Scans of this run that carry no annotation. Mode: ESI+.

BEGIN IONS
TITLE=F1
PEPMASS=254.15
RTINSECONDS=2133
80.99 13
94.85 49
104.99 9
108.88 13
111.87 28
118.90 16
120.88 12
123.92 5
132.99 12
135.03 5
141.89 28
150.97 41
156.02 10
161.00 67
168.97 15
178.21 14
179.00 42
196.05 38
196.96 100
210.10 14
236.13 38
254.22 17
END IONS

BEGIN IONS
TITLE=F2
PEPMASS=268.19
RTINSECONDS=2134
78.92 10
80.82 42
82.94 11
84.96 11
94.96 94
96.94 29
98.84 5
108.87 69
111.00 24
111.92 6
122.94 55
136.98 32
142.05 4
146.98 5
151.01 9
193.04 26
206.18 6
210.93 75
240.18 10
250.09 100
268.24 84
END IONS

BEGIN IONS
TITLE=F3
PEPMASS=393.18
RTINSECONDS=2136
221.06 1
233.11 1
261.13 1
277.02 1
279.14 1
292.55 1
293.17 2
295.44 1
305.08 4
319.12 2
324.95 3
331.37 3
332.20 14
333.13 6
334.23 3
335.17 10
346.45 2
349.19 4
350.22 4
365.01 1
375.05 14
393.15 100
END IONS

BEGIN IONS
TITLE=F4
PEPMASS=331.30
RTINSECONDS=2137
269.48 11
270.19 100
313.13 16
END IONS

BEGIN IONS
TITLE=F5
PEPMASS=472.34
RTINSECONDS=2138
172.11 100
173.10 25
190.03 15
264.98 13
267.83 67
268.94 20
270.00 60
282.18 16
319.42 13
326.13 15
327.29 13
340.20 23
353.56 17
384.34 40
398.29 20
404.04 17
411.39 38
414.25 38
426.10 28
454.28 76
455.21 15
463.18 21
END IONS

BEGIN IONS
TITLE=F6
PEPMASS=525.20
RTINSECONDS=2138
267.06 4
293.04 5
295.23 7
309.12 4
337.10 4
353.15 10
367.24 4
381.12 4
395.20 4
409.21 4
423.24 5
437.26 9
440.46 4
457.10 5
463.38 4
464.21 4
465.27 12
467.31 18
479.32 4
483.73 4
507.35 11
525.29 100
END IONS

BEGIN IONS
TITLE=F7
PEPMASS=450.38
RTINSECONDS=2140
176.95 13
221.09 22
265.12 16
338.59 16
345.93 10
349.90 10
352.39 18
363.23 12
377.18 13
390.20 20
391.44 23
392.36 50
393.32 100
404.25 15
405.17 11
406.25 11
407.32 13
409.16 15
414.20 16
432.30 57
433.31 24
441.31 19
END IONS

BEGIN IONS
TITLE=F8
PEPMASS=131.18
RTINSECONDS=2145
66.95 15
73.72 4
84.89 15
88.90 3
90.58 3
96.77 12
102.80 5
103.62 7
110.03 19
110.92 24
112.83 64
114.10 7
130.83 100
END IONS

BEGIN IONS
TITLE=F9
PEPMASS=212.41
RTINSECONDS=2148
141.92 5
152.80 10
153.84 17
154.99 26
155.94 8
156.96 6
167.93 7
168.83 14
170.12 17
170.84 100
171.91 60
182.93 8
183.83 12
185.02 9
191.38 23
191.99 27
193.99 43
194.96 24
197.02 7
198.06 6
201.02 4
203.05 6
END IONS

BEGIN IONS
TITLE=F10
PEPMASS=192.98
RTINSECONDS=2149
151.16 11
151.81 100
175.00 11
END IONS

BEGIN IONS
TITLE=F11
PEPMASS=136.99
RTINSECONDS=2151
80.82 11
92.93 12
94.88 100
95.73 98
107.07 6
108.87 70
118.97 13
121.98 5
137.03 37
END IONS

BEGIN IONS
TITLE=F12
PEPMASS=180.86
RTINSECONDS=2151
120.94 4
123.03 9
135.03 6
138.88 12
139.76 100
159.88 5
162.96 22
END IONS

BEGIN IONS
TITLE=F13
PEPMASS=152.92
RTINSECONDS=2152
92.87 11
94.87 7
108.97 6
110.76 22
111.77 100
124.89 9
132.07 4
134.87 16
END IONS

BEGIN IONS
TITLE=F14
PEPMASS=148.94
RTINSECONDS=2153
92.85 10
104.97 6
107.04 30
107.84 100
108.82 7
121.00 40
128.09 11
130.83 28
139.84 4
148.83 11
END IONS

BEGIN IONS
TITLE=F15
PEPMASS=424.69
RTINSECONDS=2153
195.11 14
253.07 14
267.14 31
280.12 17
323.00 37
326.43 14
336.26 14
337.12 20
353.21 15
365.25 29
366.13 18
367.23 85
371.25 12
377.88 22
378.82 25
381.33 20
383.13 83
384.14 35
395.93 20
397.57 15
406.08 32
407.29 100
END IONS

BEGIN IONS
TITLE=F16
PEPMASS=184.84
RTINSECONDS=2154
96.88 4
120.95 5
125.01 5
138.83 16
140.94 35
142.85 10
143.73 100
155.97 6
156.97 14
163.67 10
165.92 7
166.95 24
169.96 6
END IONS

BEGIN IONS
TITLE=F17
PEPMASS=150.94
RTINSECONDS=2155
92.99 10
94.94 9
106.92 13
108.91 32
109.83 100
123.00 30
130.25 13
132.90 23
END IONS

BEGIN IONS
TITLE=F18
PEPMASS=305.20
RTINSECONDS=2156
135.08 4
160.91 4
201.14 4
215.12 4
216.99 4
241.17 4
243.27 8
244.24 7
246.98 9
259.10 30
261.06 10
262.63 9
263.84 100
264.97 26
268.15 8
269.17 5
278.05 5
281.46 7
283.95 4
287.07 45
296.67 5
305.26 31
END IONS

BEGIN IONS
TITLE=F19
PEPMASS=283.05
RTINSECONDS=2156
88.87 10
122.94 10
132.95 40
177.01 17
188.99 6
195.06 17
207.10 6
211.14 7
212.88 7
223.03 11
224.44 12
225.15 29
227.24 7
237.07 9
239.11 23
240.18 31
241.74 100
247.04 25
254.24 9
264.91 87
273.91 15
283.02 6
END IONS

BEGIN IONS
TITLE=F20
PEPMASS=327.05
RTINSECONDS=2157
132.91 14
137.08 5
177.02 5
194.98 5
210.90 5
239.18 8
253.04 8
255.01 11
265.55 6
266.18 27
267.18 6
268.94 17
280.52 6
281.17 8
282.26 11
283.20 13
284.19 5
285.76 100
298.49 5
306.10 15
308.98 52
327.09 9
END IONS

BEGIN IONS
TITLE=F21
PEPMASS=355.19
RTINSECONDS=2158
266.93 100
284.87 6
297.15 7
309.05 7
313.82 47
319.11 5
334.29 5
337.02 29
339.17 7
END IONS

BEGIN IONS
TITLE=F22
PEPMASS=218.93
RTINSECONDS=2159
121.03 4
158.05 5
159.06 9
160.98 11
173.03 8
174.91 7
176.99 24
177.91 14
190.94 5
197.72 10
198.46 7
201.07 27
202.98 100
END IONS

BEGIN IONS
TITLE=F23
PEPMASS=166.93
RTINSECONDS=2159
106.90 8
109.05 6
120.99 12
122.93 11
125.11 15
125.80 100
138.92 14
146.07 13
148.99 26
END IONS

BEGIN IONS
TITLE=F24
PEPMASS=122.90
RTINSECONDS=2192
56.91 12
66.92 18
80.90 100
92.94 4
94.00 5
94.92 91
95.80 9
104.92 6
113.69 15
122.96 99
END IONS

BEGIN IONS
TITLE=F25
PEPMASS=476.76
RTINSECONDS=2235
432.60 6
460.41 100
476.64 15
END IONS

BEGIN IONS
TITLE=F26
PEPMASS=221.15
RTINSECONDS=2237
72.90 100
136.88 12
164.98 7
175.09 9
179.05 13
192.36 10
193.04 9
203.20 13
204.95 88
206.16 26
220.93 9
END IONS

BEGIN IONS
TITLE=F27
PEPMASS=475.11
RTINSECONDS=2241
149.26 6
192.90 25
223.03 10
241.82 9
416.30 10
457.17 14
459.19 100
END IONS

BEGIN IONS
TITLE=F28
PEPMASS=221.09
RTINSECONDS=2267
72.90 100
137.04 9
179.12 8
192.88 9
203.19 8
204.97 70
206.07 14
220.99 11
END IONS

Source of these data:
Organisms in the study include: Echinacea purpurea, Withania somnifera, Actaea racemosa
Instrument: LTQ XL
Run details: material: aerial parts
Data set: Analysis of botanicals and botanical supplements by LC-MS/MS-based molecular networking: approaches for annotating plant metabolites and authentication
